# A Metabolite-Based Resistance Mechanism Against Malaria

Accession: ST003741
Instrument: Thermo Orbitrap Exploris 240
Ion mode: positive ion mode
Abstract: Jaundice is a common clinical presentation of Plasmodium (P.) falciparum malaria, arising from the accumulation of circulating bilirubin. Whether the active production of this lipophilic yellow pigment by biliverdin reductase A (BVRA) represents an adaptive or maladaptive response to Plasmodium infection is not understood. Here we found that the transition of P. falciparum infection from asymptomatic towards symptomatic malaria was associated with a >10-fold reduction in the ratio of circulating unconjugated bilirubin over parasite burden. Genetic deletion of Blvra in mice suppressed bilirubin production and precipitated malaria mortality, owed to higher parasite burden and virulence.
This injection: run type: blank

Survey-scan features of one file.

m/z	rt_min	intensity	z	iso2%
179.118	1.02	2.4e4	-	-
721.506	1.02	2.1e4	1	-
485.358	1.02	2.1e4	-	-
171.113	1.02	1.1e4	-	-
185.092	1.02	1.0e4	-	-
121.087	1.02	1.0e4	-	-
172.977	1.03	5.2e4	-	-
228.007	1.03	2.3e4	-	-
214.003	1.03	1.8e4	-	-
535.837	1.03	1.5e4	-	-
202.973	1.03	1.4e4	-	-
190.987	1.03	1.3e4	-	-
245.114	1.03	1.0e4	-	-
176.952	1.03	9.7e3	-	-
142.122	1.05	1.0e4	-	-
388.316	1.06	4.5e4	-	-
201.975	1.06	1.8e4	-	-
217.191	1.08	1.9e4	-	-
240.161	1.08	1.6e4	-	-
272.185	1.08	1.5e4	-	-
394.343	1.08	1.3e4	-	-
512.821	1.08	1.2e4	-	-
548.466	1.08	9.9e3	-	-
332.343	1.11	1.1e4	-	-
374.301	1.13	3.1e4	-	-
416.373	1.14	1.8e4	-	-
707.490	1.14	1.8e4	-	-
80.948	1.14	1.7e4	-	-
153.091	1.14	9.4e3	-	-
273.253	1.16	1.9e4	-	-
173.117	1.16	1.3e4	-	-
107.967	1.17	2.2e4	-	-
96.922	1.17	1.2e4	-	-
145.170	1.17	9.6e3	-	-
128.118	1.19	1.0e5	-	-
117.102	1.19	5.0e4	-	-
75.063	1.19	1.7e4	-	-
162.907	1.19	1.1e4	-	-
115.123	1.20	6.1e4	-	-
159.149	1.20	1.5e4	-	-
206.914	1.20	1.5e4	-	-
322.185	1.22	1.1e4	-	-
89.079	1.22	9.6e3	-	-
222.887	1.22	9.4e3	-	-
184.180	1.23	1.8e4	-	-
144.102	1.23	1.4e4	-	-
431.384	1.23	1.1e4	-	-
343.331	1.25	4.4e4	1	-
374.253	1.25	1.7e4	-	-
123.941	1.25	1.1e4	-	-
298.274	1.26	3.1e4	-	-
363.310	1.26	1.6e4	-	-
399.250	1.26	1.2e4	-	-
75.044	1.26	1.0e4	-	-
530.346	1.28	5.0e4	1	-
367.268	1.28	1.5e4	-	-
340.232	1.28	1.4e4	-	-
286.237	1.28	9.3e3	-	-
392.373	1.29	2.0e4	-	-
227.127	1.29	1.2e4	-	-
686.199	1.29	1.2e4	-	-
310.230	1.29	1.1e4	-	-
211.119	1.31	2.9e4	-	-
225.134	1.31	2.2e4	-	-
333.329	1.31	1.8e4	-	-
193.108	1.31	1.6e4	-	-
454.373	1.31	1.2e4	-	-
322.258	1.33	3.2e4	-	-
296.243	1.33	2.4e4	-	-
221.114	1.33	2.3e4	-	-
425.366	1.33	2.2e4	-	-
409.371	1.33	1.7e4	-	-
688.519	1.33	1.3e4	-	-
546.373	1.33	1.3e4	-	-
314.268	1.33	1.2e4	-	-
327.381	1.33	1.1e4	-	-
304.310	1.33	1.0e4	-	-
75.093	1.33	9.7e3	-	-
496.420	1.34	5.5e4	1	-
378.357	1.34	3.7e4	-	-
453.397	1.34	2.1e4	-	-
330.227	1.34	1.9e4	-	-
426.269	1.34	1.6e4	-	-
832.238	1.34	1.5e4	-	-
377.325	1.34	1.4e4	-	-
585.476	1.34	1.1e4	-	-
342.300	1.34	1.0e4	-	-
484.383	1.34	1.0e4	-	-
359.326	1.34	1.0e4	-	-
332.344	1.36	2.4e4	-	-
332.320	1.36	2.1e4	-	-
377.228	1.36	2.0e4	-	-
384.310	1.36	1.0e4	-	-
418.279	1.36	1.0e4	-	-
408.368	1.37	7.9e4	-	-
310.222	1.37	6.8e4	-	-
181.108	1.37	2.9e4	-	-
287.146	1.37	2.4e4	-	-
366.284	1.37	1.6e4	-	-
316.248	1.37	1.3e4	-	-
